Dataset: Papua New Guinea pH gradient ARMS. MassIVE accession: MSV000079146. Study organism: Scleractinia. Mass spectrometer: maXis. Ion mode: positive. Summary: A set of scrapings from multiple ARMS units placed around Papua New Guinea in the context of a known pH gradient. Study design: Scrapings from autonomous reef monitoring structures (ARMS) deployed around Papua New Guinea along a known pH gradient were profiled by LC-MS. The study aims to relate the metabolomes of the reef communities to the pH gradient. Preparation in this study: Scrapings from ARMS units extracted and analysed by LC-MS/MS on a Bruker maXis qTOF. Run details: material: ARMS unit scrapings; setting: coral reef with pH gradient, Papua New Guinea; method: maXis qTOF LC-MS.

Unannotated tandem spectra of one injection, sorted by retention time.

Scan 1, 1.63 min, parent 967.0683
(924.031 12)
(923.969 9)
(923.000 35)
(921.999 100)
(921.605 12)
(908.026 7)
(872.688 17)
(853.603 14)
(736.675 9)
(723.902 21)
(719.748 11)
(674.821 13)
(577.798 7)
(512.126 9)

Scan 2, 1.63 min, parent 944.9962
(944.992 100)
(941.540 30)
(927.220 13)
(727.709 24)
(721.409 34)
(631.788 27)
(498.486 49)
(227.808 20)
(158.964 40)
(105.053 13)

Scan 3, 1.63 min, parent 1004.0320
(993.930 11)
(976.527 10)
(948.300 5)
(947.112 9)
(945.979 14)
(945.006 39)
(944.083 15)
(943.994 100)
(943.844 7)
(785.757 10)
(784.296 16)
(781.100 14)
(693.787 17)

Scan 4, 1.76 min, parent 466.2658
(429.201 13)
(396.842 19)
(375.229 13)
(367.191 25)
(353.064 18)
(288.015 14)
(271.150 14)
(270.145 100)
(259.922 14)
(222.032 14)
(197.150 18)
(195.115 17)
(175.099 13)
(169.132 25)

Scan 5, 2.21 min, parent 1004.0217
(946.024 14)
(945.990 10)
(945.532 9)
(945.010 36)
(944.976 26)
(944.878 10)
(944.118 11)
(943.984 100)
(874.664 8)
(838.334 12)
(792.752 9)
(172.063 11)
(115.036 9)
(51.939 15)

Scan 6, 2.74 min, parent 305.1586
(305.157 100)
(294.217 7)
(266.038 7)
(252.927 8)
(243.177 7)
(197.162 24)
(188.913 7)
(181.099 7)
(177.011 8)
(176.144 8)
(154.052 10)
(129.103 8)
(116.998 7)
(108.046 7)

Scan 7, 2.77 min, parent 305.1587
(305.158 100)
(284.057 5)
(242.926 6)
(240.000 6)
(237.083 5)
(199.083 6)
(198.160 5)
(197.169 11)
(190.957 6)
(176.146 5)
(175.052 6)
(168.074 8)
(129.051 6)
(114.970 6)

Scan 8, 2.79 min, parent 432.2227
(377.203 27)
(347.162 18)
(343.100 20)
(271.756 19)
(240.133 24)
(233.077 16)
(215.142 16)
(188.152 30)
(187.144 100)
(169.135 23)
(136.062 18)
(129.101 16)
(129.069 17)
(124.114 23)

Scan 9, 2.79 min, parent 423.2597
(330.651 22)
(311.176 31)
(310.179 59)
(292.722 24)
(214.126 27)
(213.124 100)
(211.139 36)
(196.115 37)
(183.148 25)
(170.092 22)
(167.149 22)
(129.101 25)
(116.072 46)
(114.095 22)

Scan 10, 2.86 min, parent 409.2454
(326.656 13)
(310.176 32)
(288.691 12)
(255.141 13)
(214.126 19)
(213.123 100)
(204.115 12)
(197.140 21)
(181.131 13)
(170.136 12)
(169.134 36)
(162.945 12)
(131.080 12)
(110.074 13)

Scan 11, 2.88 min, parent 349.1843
(349.184 100)
(340.953 12)
(333.817 13)
(306.162 13)
(306.037 11)
(276.159 10)
(261.117 13)
(251.136 11)
(245.120 12)
(216.929 11)
(167.100 9)
(158.906 11)
(152.055 12)
(113.965 11)

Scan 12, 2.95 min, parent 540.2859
(478.169 13)
(442.241 18)
(441.215 67)
(376.464 25)
(346.178 13)
(345.168 38)
(344.163 100)
(247.112 99)
(198.130 21)
(197.127 55)
(195.113 35)
(169.133 38)
(167.115 17)
(126.054 39)

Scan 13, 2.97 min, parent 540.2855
(443.211 9)
(442.488 9)
(442.220 10)
(441.218 39)
(345.165 12)
(344.167 100)
(294.182 10)
(248.110 9)
(247.112 48)
(197.128 48)
(195.113 11)
(178.048 6)
(169.133 43)
(126.054 22)

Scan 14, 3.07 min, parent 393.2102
(393.207 100)
(369.220 8)
(302.102 10)
(282.115 8)
(260.095 7)
(254.115 7)
(240.125 7)
(234.781 8)
(187.071 7)
(183.124 7)
(149.134 9)
(149.019 12)
(145.076 6)
(129.055 8)

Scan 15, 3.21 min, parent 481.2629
(481.259 100)
(466.684 11)
(440.188 11)
(410.892 12)
(390.670 11)
(335.209 13)
(327.013 12)
(323.224 11)
(308.035 14)
(295.083 14)
(226.931 11)
(136.073 12)
(120.081 15)
(86.023 11)

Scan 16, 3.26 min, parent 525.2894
(525.288 100)
(465.181 10)
(360.197 11)
(277.120 12)
(274.924 10)
(261.117 11)
(236.140 11)
(199.012 13)
(187.115 10)
(168.983 10)
(167.118 10)
(141.106 13)
(107.972 11)
(103.061 11)

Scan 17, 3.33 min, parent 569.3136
(569.316 100)
(567.263 13)
(554.937 9)
(517.228 11)
(503.319 9)
(436.858 9)
(430.212 12)
(411.679 9)
(403.363 11)
(325.191 10)
(265.111 9)
(184.113 10)
(183.156 11)
(101.067 9)

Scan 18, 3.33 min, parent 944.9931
(945.004 100)
(940.991 74)
(939.905 60)
(931.224 52)
(926.857 51)
(778.272 56)
(763.381 67)
(749.391 58)
(709.878 53)
(530.226 77)
(354.918 56)
(267.169 53)
(126.055 95)
(54.922 84)

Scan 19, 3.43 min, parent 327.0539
(267.981 19)
(262.928 14)
(244.922 14)
(225.965 100)
(223.970 46)
(206.963 14)
(195.975 14)
(187.075 17)
(169.057 17)
(158.062 15)
(143.075 49)
(118.062 14)
(117.060 50)
(115.015 19)

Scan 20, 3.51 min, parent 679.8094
(679.816 100)
(671.790 12)
(670.805 12)
(662.296 10)
(579.924 11)
(572.767 11)
(560.742 11)
(557.768 10)
(551.744 14)
(221.132 10)
(219.130 11)
(216.071 11)
(203.106 11)
(129.101 10)

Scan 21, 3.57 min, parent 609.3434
(554.773 16)
(496.255 60)
(436.716 19)
(411.852 16)
(401.211 22)
(400.202 28)
(399.203 100)
(373.154 19)
(303.161 24)
(230.093 16)
(212.145 18)
(211.142 26)
(195.112 37)
(183.150 26)

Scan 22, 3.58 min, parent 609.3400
(560.252 15)
(519.425 15)
(497.262 44)
(496.255 100)
(483.957 16)
(401.201 21)
(399.201 89)
(308.198 21)
(302.150 33)
(211.148 35)
(197.125 14)
(183.152 28)
(166.083 15)
(126.059 15)

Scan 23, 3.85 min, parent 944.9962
(945.001 100)
(942.793 45)
(849.672 50)
(800.368 58)
(693.845 51)
(689.229 50)
(614.303 95)
(562.775 55)
(490.754 65)
(480.491 76)
(372.144 51)
(278.902 64)
(270.975 45)
(173.069 71)

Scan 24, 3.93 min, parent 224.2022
(224.201 100)
(220.978 14)
(215.194 34)
(208.170 14)
(201.186 15)
(195.928 14)
(184.970 14)
(179.104 13)
(167.087 13)
(128.105 14)
(119.121 15)
(112.111 27)
(107.088 15)
(95.088 14)

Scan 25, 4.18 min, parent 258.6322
(223.140 30)
(216.955 30)
(204.104 32)
(204.064 33)
(202.062 100)
(192.017 40)
(191.067 40)
(183.083 33)
(159.039 28)
(158.009 39)
(131.005 37)
(127.035 30)
(105.955 29)
(105.037 33)

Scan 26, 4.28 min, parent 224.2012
(224.200 100)
(215.191 14)
(215.054 14)
(210.186 19)
(208.208 16)
(207.031 14)
(184.952 14)
(167.149 16)
(154.158 13)
(144.060 14)
(129.024 14)
(114.993 15)
(107.004 13)
(101.951 33)

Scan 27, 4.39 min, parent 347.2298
(347.234 12)
(306.253 39)
(304.238 21)
(288.884 11)
(279.903 11)
(261.143 14)
(234.077 12)
(186.946 11)
(184.109 11)
(179.976 13)
(164.127 14)
(140.115 12)
(123.092 100)
(110.082 18)

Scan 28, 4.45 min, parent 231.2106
(231.208 100)
(224.196 24)
(223.227 17)
(222.222 19)
(217.156 17)
(188.913 17)
(158.926 18)
(157.042 18)
(156.933 19)
(119.965 18)
(109.068 17)
(107.086 17)
(101.951 15)
(97.991 17)

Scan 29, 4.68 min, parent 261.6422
(254.189 75)
(239.898 78)
(235.123 100)
(221.022 74)
(214.185 84)
(213.126 84)
(212.151 83)
(210.104 95)
(206.116 93)
(190.122 83)
(154.989 79)
(150.977 76)
(133.104 74)
(130.023 92)

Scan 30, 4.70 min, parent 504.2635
(504.261 100)
(502.462 6)
(501.280 6)
(486.253 12)
(463.320 5)
(424.239 5)
(405.180 6)
(307.191 4)
(255.180 4)
(220.943 5)
(212.108 5)
(198.115 5)
(195.104 7)
(146.027 4)

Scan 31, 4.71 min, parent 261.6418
(232.093 70)
(231.145 100)
(224.092 70)
(219.033 71)
(202.069 82)
(170.960 68)
(167.046 82)
(143.004 67)
(141.049 99)
(138.059 75)
(131.996 79)
(126.068 67)
(101.967 77)
(91.054 80)

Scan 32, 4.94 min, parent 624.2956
(606.274 11)
(549.268 17)
(479.241 10)
(478.244 63)
(477.242 100)
(392.229 20)
(375.209 10)
(374.220 17)
(351.168 20)
(350.162 42)
(349.191 9)
(308.092 10)
(281.191 13)
(220.168 10)

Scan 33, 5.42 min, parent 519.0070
(517.196 22)
(516.310 24)
(507.489 24)
(498.566 26)
(462.224 43)
(461.230 100)
(453.020 20)
(451.496 24)
(442.999 20)
(442.501 31)
(390.195 20)
(337.234 29)
(199.207 24)
(135.001 20)

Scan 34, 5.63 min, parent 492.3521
(492.356 60)
(490.299 17)
(459.796 14)
(375.256 20)
(309.238 16)
(308.934 24)
(271.933 16)
(259.108 15)
(233.237 15)
(184.073 100)
(151.141 14)
(125.060 15)
(115.089 19)
(104.107 15)

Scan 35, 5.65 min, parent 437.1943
(437.191 100)
(388.859 8)
(379.202 6)
(365.824 6)
(303.129 6)
(282.101 6)
(245.114 6)
(243.108 6)
(232.084 5)
(214.835 5)
(211.100 5)
(163.001 7)
(115.060 8)
(99.082 5)

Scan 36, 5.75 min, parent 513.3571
(513.354 100)
(424.018 14)
(365.079 16)
(356.893 12)
(299.207 13)
(229.201 13)
(188.913 13)
(184.072 17)
(173.138 12)
(146.981 12)
(140.046 12)
(124.998 13)
(121.099 12)
(104.104 13)

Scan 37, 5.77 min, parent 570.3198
(532.271 8)
(485.074 8)
(398.223 8)
(365.235 7)
(341.214 10)
(299.258 7)
(278.197 7)
(271.159 7)
(201.011 7)
(185.076 12)
(184.074 100)
(140.140 8)
(125.002 7)
(123.078 9)

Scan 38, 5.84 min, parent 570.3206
(508.252 10)
(485.197 10)
(483.222 16)
(283.209 12)
(226.072 10)
(221.165 13)
(196.070 10)
(185.075 10)
(184.074 100)
(129.067 9)
(117.064 12)
(105.110 10)
(104.107 28)
(97.095 11)

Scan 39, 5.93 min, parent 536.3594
(536.364 54)
(522.287 15)
(449.275 16)
(360.300 13)
(353.907 19)
(352.280 16)
(336.302 19)
(326.891 13)
(321.984 19)
(297.193 14)
(291.203 14)
(203.105 14)
(173.916 14)
(104.106 100)

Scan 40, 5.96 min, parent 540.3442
(540.342 11)
(496.901 11)
(486.338 21)
(441.978 14)
(424.461 13)
(395.487 27)
(348.989 12)
(344.136 13)
(242.997 13)
(185.071 16)
(184.074 67)
(135.001 13)
(125.001 14)
(104.108 100)

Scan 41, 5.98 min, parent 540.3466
(540.350 9)
(522.360 7)
(466.255 7)
(451.489 11)
(442.492 7)
(311.661 7)
(274.918 7)
(184.074 100)
(170.971 8)
(168.973 6)
(124.999 11)
(117.064 6)
(107.086 7)
(104.109 28)

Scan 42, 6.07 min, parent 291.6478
(258.035 24)
(228.984 21)
(210.969 32)
(192.956 52)
(185.080 34)
(184.074 100)
(177.051 33)
(166.064 25)
(136.932 36)
(130.027 23)
(119.086 21)
(112.994 32)
(105.069 27)
(104.107 92)

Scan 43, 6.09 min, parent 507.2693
(448.149 17)
(343.210 18)
(325.256 16)
(316.023 17)
(314.275 24)
(313.271 75)
(276.997 15)
(258.119 17)
(251.240 17)
(195.004 100)
(184.073 64)
(158.967 26)
(125.000 16)
(104.107 23)

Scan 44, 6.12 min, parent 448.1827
(448.185 100)
(431.174 7)
(430.172 9)
(410.348 6)
(394.140 6)
(329.180 6)
(312.052 9)
(310.048 6)
(296.052 5)
(272.009 6)
(259.121 5)
(237.007 6)
(236.165 6)
(184.087 6)

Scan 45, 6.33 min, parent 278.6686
(254.994 23)
(240.029 29)
(226.019 26)
(210.969 40)
(192.957 56)
(184.073 100)
(180.955 57)
(162.947 49)
(154.940 30)
(136.932 26)
(131.001 20)
(125.002 23)
(112.991 87)
(104.107 64)

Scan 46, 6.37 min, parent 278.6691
(258.041 31)
(236.982 30)
(226.019 25)
(216.979 21)
(210.968 38)
(198.967 24)
(194.944 20)
(192.958 38)
(184.074 100)
(180.958 37)
(162.944 29)
(154.946 20)
(112.990 30)
(104.109 65)

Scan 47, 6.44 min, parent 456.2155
(456.216 100)
(454.198 6)
(416.259 4)
(414.267 4)
(403.699 4)
(352.141 4)
(341.975 4)
(340.354 3)
(321.216 3)
(307.114 4)
(266.035 3)
(192.939 3)
(152.954 4)
(113.000 3)

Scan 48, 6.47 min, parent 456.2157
(456.214 100)
(432.199 9)
(414.194 5)
(397.227 7)
(394.160 6)
(365.684 7)
(346.865 7)
(235.150 5)
(189.138 6)
(179.141 5)
(173.075 5)
(168.937 6)
(107.967 6)
(104.113 6)

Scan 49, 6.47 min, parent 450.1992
(450.198 100)
(434.196 5)
(432.184 6)
(431.314 6)
(408.214 5)
(405.173 8)
(388.192 5)
(338.854 5)
(325.065 6)
(204.978 5)
(199.113 7)
(159.117 6)
(158.961 5)
(141.094 5)

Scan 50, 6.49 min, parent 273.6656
(254.998 33)
(240.031 35)
(230.966 22)
(228.979 33)
(192.954 44)
(184.075 100)
(180.959 29)
(169.040 21)
(143.001 20)
(139.035 21)
(136.929 34)
(112.992 48)
(105.110 19)
(104.108 48)

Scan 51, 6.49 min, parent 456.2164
(456.218 100)
(454.172 10)
(435.250 9)
(433.218 9)
(432.225 9)
(432.194 18)
(414.205 15)
(304.952 12)
(236.969 11)
(233.067 13)
(184.070 12)
(173.132 14)
(173.076 11)
(113.125 9)

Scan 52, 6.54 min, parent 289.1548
(246.052 29)
(228.976 21)
(198.969 36)
(192.956 51)
(184.074 58)
(180.959 55)
(162.947 57)
(154.941 47)
(139.034 17)
(136.932 43)
(125.000 27)
(118.920 48)
(112.993 40)
(104.106 100)

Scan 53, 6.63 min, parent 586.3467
(584.241 15)
(548.268 8)
(519.359 18)
(518.356 55)
(460.286 12)
(459.284 100)
(438.261 7)
(437.237 16)
(413.692 7)
(293.229 7)
(185.073 10)
(184.075 11)
(132.098 6)
(104.107 61)

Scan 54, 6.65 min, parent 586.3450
(519.367 24)
(519.341 21)
(518.354 71)
(488.772 26)
(460.288 24)
(459.287 100)
(419.248 16)
(401.873 16)
(335.299 16)
(245.148 16)
(132.100 16)
(106.971 15)
(105.111 19)
(104.107 66)

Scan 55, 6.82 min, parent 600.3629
(533.372 11)
(532.370 53)
(524.431 13)
(474.307 36)
(473.299 100)
(451.254 33)
(422.671 10)
(342.305 12)
(341.304 13)
(332.231 10)
(303.127 10)
(228.105 11)
(168.960 10)
(104.106 28)

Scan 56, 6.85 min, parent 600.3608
(543.316 16)
(533.391 18)
(532.378 52)
(474.306 33)
(473.301 100)
(452.258 19)
(451.256 20)
(378.924 15)
(327.345 16)
(262.926 16)
(185.139 15)
(184.079 16)
(129.984 16)
(104.108 60)

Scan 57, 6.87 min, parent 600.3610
(598.230 16)
(541.193 16)
(533.385 18)
(533.369 22)
(532.370 63)
(514.186 15)
(475.292 29)
(474.269 15)
(473.297 100)
(451.251 15)
(330.926 19)
(318.859 17)
(311.117 19)
(104.108 31)

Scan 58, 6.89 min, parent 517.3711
(517.368 100)
(514.208 20)
(480.814 26)
(459.282 77)
(318.909 20)
(309.203 30)
(284.926 20)
(284.131 20)
(262.928 20)
(235.126 23)
(214.914 21)
(184.073 21)
(146.979 34)
(107.967 20)

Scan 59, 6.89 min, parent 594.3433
(532.372 13)
(492.375 14)
(491.256 13)
(489.268 16)
(481.265 16)
(474.316 14)
(473.299 18)
(434.250 15)
(433.238 18)
(286.039 31)
(268.023 14)
(162.943 21)
(142.089 13)
(104.107 100)

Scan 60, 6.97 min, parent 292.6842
(284.184 32)
(275.178 61)
(254.994 38)
(244.020 39)
(240.030 48)
(228.979 61)
(210.968 56)
(192.952 48)
(184.073 100)
(180.954 35)
(162.945 30)
(112.993 43)
(104.107 51)
(91.056 29)

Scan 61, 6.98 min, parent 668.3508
(650.194 17)
(533.371 16)
(532.470 17)
(532.373 100)
(474.338 19)
(474.299 20)
(473.301 42)
(398.895 17)
(229.161 17)
(212.105 22)
(158.963 17)
(155.007 16)
(105.112 23)
(104.108 38)

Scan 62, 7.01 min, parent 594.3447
(591.381 13)
(548.325 16)
(535.287 13)
(533.291 13)
(489.250 14)
(324.895 15)
(287.053 14)
(268.876 15)
(252.042 18)
(226.949 17)
(220.939 13)
(209.095 15)
(165.033 17)
(104.105 100)

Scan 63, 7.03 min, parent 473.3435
(473.344 100)
(417.266 7)
(405.163 7)
(395.238 6)
(301.103 9)
(280.996 5)
(257.055 5)
(200.948 5)
(188.916 5)
(158.965 14)
(144.095 7)
(137.055 7)
(111.077 7)
(104.106 9)

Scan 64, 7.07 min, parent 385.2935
(385.294 100)
(376.140 15)
(356.220 11)
(339.203 14)
(331.035 12)
(301.909 11)
(296.329 14)
(268.087 11)
(228.984 12)
(206.931 13)
(177.162 14)
(163.080 13)
(134.982 17)
(129.986 13)

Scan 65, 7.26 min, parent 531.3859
(531.386 100)
(474.308 11)
(473.303 37)
(443.254 7)
(421.211 6)
(414.126 8)
(324.912 7)
(266.149 7)
(265.098 8)
(262.925 14)
(226.941 7)
(163.070 8)
(151.112 8)
(146.979 9)

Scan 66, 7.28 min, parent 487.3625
(487.359 100)
(450.259 11)
(408.878 11)
(372.210 11)
(357.168 10)
(351.246 14)
(333.258 10)
(262.919 10)
(243.938 10)
(238.965 12)
(230.922 11)
(225.047 10)
(217.944 10)
(122.058 11)

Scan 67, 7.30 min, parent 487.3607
(487.359 100)
(463.247 8)
(445.226 7)
(431.232 7)
(366.160 7)
(360.893 8)
(349.186 7)
(293.135 6)
(292.685 9)
(288.926 7)
(240.099 8)
(218.912 6)
(188.913 6)
(142.949 10)

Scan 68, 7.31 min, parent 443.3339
(443.335 100)
(427.299 9)
(386.363 11)
(381.240 11)
(331.112 6)
(318.941 5)
(308.864 8)
(302.933 6)
(295.145 5)
(285.105 5)
(240.923 7)
(209.021 10)
(183.100 10)
(171.122 7)

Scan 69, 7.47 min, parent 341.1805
(341.178 100)
(303.123 14)
(267.094 14)
(263.103 17)
(251.096 17)
(232.081 16)
(223.064 19)
(183.033 32)
(165.021 16)
(153.021 16)
(132.996 20)
(131.016 16)
(129.991 15)
(111.984 17)

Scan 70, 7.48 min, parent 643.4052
(359.191 10)
(343.188 9)
(342.180 24)
(341.179 100)
(325.202 12)

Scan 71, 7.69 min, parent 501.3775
(501.374 100)
(455.233 9)
(450.676 12)
(445.263 9)
(435.207 10)
(368.857 9)
(330.210 11)
(329.208 10)
(311.689 14)
(279.158 11)
(226.947 14)
(224.960 11)
(162.009 13)
(158.967 22)

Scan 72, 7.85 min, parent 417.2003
(415.329 9)
(415.280 9)
(362.202 11)
(361.218 7)
(352.294 10)
(350.216 16)
(349.206 100)
(343.198 6)
(253.111 7)
(193.999 8)
(193.119 9)
(150.124 28)
(120.087 10)
(90.974 8)

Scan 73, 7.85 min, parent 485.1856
(482.371 16)
(411.255 16)
(387.167 13)
(351.219 23)
(350.216 23)
(349.210 100)
(347.193 13)
(345.225 13)
(343.198 14)
(321.208 16)
(319.105 13)
(209.092 17)
(165.171 14)
(149.134 16)

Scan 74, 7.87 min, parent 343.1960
(343.195 100)
(245.088 20)
(229.075 18)
(223.065 19)
(211.066 18)
(205.055 24)
(171.035 17)
(161.132 28)
(159.057 18)
(149.027 20)
(147.123 16)
(117.071 17)
(107.082 17)
(105.070 27)

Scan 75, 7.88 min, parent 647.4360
(362.215 9)
(361.206 35)
(345.199 7)
(344.198 28)
(343.195 100)
(327.213 8)

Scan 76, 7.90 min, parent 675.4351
(626.836 5)
(453.169 6)
(407.281 6)
(351.222 5)
(350.213 17)
(349.211 100)
(343.183 6)
(319.254 6)
(310.917 5)
(306.922 5)
(280.123 7)
(217.076 5)
(200.951 11)
(110.102 5)

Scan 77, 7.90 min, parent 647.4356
(645.438 11)
(645.382 10)
(446.121 11)
(430.039 12)
(373.204 10)
(362.219 11)
(361.208 38)
(344.197 20)
(343.194 100)
(327.218 10)
(288.925 12)
(200.957 10)
(150.127 10)
(107.970 10)

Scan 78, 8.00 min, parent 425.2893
(425.290 100)
(423.218 15)
(378.227 12)
(370.204 13)
(369.224 13)
(357.152 15)
(301.143 19)
(298.264 13)
(258.910 14)
(256.160 15)
(252.064 14)
(232.940 13)
(220.937 15)
(186.930 13)

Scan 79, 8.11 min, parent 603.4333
(603.430 25)
(360.164 16)
(325.227 16)
(314.213 73)
(313.211 100)
(310.201 15)
(288.918 24)
(211.144 16)
(184.080 18)
(180.109 18)
(171.088 16)
(121.101 27)
(120.093 16)
(119.088 16)

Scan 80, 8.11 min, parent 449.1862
(447.287 15)
(446.427 15)
(314.213 25)
(313.213 100)
(307.201 13)
(224.077 17)
(222.118 16)
(185.092 21)
(176.064 17)
(171.150 19)
(167.038 17)
(160.120 16)
(158.964 14)
(155.141 14)

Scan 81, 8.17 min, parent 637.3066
(637.307 9)
(582.238 29)
(581.245 100)
(525.185 29)
(469.118 11)
(449.160 7)
(409.155 9)
(393.080 18)
(363.224 21)
(361.248 9)
(351.228 7)
(226.949 22)
(201.951 7)
(95.088 7)

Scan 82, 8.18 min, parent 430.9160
(429.306 16)
(393.365 12)
(370.165 15)
(364.226 36)
(363.226 100)
(328.112 12)
(317.163 13)
(285.222 13)
(226.949 47)
(191.045 13)
(158.997 16)
(158.961 73)
(157.108 12)
(133.065 12)

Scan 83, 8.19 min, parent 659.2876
(659.282 100)
(559.287 9)
(516.268 9)
(446.882 7)
(381.255 8)
(363.232 9)
(362.926 9)
(345.211 7)
(336.926 9)
(335.263 9)
(319.257 8)
(262.918 8)
(237.101 7)
(226.948 15)

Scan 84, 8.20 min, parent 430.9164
(429.328 21)
(396.323 19)
(387.267 19)
(376.163 18)
(373.304 17)
(365.242 17)
(364.234 17)
(363.226 100)
(333.283 17)
(296.147 20)
(226.953 69)
(175.147 21)
(158.964 57)
(143.080 20)

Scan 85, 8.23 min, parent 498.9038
(497.327 25)
(497.211 13)
(496.380 15)
(439.215 13)
(415.195 23)
(384.015 15)
(362.926 13)
(319.168 17)
(294.932 18)
(275.905 14)
(267.159 17)
(226.952 100)
(160.030 19)
(158.961 13)

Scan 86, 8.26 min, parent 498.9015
(497.368 20)
(497.251 13)
(496.360 15)
(495.185 14)
(489.211 16)
(450.845 13)
(438.315 12)
(427.179 14)
(387.212 12)
(362.937 13)
(263.234 16)
(226.949 100)
(168.937 13)
(158.963 39)

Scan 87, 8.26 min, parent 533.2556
(533.252 100)
(519.239 15)
(516.253 41)
(515.244 39)
(505.262 14)
(500.238 15)
(472.281 16)
(299.014 18)
(262.928 26)
(226.952 17)
(158.969 16)
(135.003 15)
(106.952 14)
(104.109 16)

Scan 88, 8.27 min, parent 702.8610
(569.822 14)
(434.874 16)
(431.170 16)
(430.916 23)
(427.240 14)
(405.220 18)
(385.186 14)
(381.279 18)
(376.869 15)
(362.925 32)
(294.938 40)
(226.951 100)
(200.940 21)
(160.967 20)

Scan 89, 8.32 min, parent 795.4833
(795.475 100)
(793.629 14)
(793.555 27)
(680.406 19)
(679.401 43)
(592.386 25)
(506.696 15)
(209.136 17)
(184.076 24)
(173.104 15)
(170.147 18)
(149.095 14)
(119.084 16)
(109.101 27)

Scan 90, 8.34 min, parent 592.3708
(592.374 100)
(549.079 12)
(532.343 17)
(532.313 12)
(531.328 73)
(411.874 11)
(362.271 11)
(348.309 13)
(175.948 12)
(167.979 51)
(158.982 11)
(141.068 11)
(136.111 11)
(121.102 12)

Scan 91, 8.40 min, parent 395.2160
(393.212 45)
(355.027 18)
(344.214 10)
(329.229 12)
(328.234 13)
(327.262 9)
(327.225 100)
(279.108 11)
(278.238 18)
(225.151 17)
(185.141 12)
(180.112 15)
(175.028 19)
(109.102 25)
